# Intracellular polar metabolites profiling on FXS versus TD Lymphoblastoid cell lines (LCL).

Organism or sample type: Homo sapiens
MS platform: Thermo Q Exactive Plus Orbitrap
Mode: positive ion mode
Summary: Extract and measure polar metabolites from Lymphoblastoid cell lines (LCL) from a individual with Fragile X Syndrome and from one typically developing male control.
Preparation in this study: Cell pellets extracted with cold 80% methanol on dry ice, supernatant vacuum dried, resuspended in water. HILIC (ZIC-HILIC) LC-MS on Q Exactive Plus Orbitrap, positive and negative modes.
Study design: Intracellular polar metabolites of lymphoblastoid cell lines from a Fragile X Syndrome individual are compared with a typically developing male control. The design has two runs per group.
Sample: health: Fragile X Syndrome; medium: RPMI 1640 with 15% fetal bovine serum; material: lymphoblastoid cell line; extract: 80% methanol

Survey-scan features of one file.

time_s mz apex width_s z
253 253.164 8.5e4 11 -
253 185.128 7.4e4 47 -
253 104.118 7.2e4 23 -
253 929.405 6.6e4 13 -
253 512.416 5.6e4 23 -
253 132.081 4.4e4 69 -
255 325.179 4.1e5 27 -
255 73.814 2.2e5 6 -
255 392.221 2.0e5 21 -
255 683.807 1.6e5 19 2
255 681.359 1.4e5 17 -
255 147.984 1.4e5 23 -
255 488.282 1.3e5 14 -
255 654.312 1.0e5 13 -
255 99.056 8.6e4 61 -
255 171.145 8.1e4 11 -
255 468.389 6.7e4 48 -
255 164.038 5.4e4 16 -
256 134.027 3.7e5 16 -
256 239.142 2.0e5 16 -
256 321.220 1.8e5 29 -
256 885.440 1.5e5 9 -
256 223.732 1.2e5 16 -
256 98.096 1.2e5 19 -
256 220.517 1.2e5 16 -
256 100.274 1.2e5 13 -
256 174.128 1.1e5 259 -
256 100.935 7.5e4 10 -
256 270.172 7.2e4 20 -
256 73.926 6.9e4 16 -
256 269.177 6.4e4 27 -
256 110.805 6.0e4 14 -
258 222.092 3.5e5 19 -
258 222.088 2.1e5 19 -
258 100.824 1.6e5 9 -
258 112.040 8.1e4 13 -
258 222.922 7.2e4 11 -
258 147.080 6.1e4 40 -
259 295.205 3.7e5 21 -
259 930.497 1.7e5 19 -
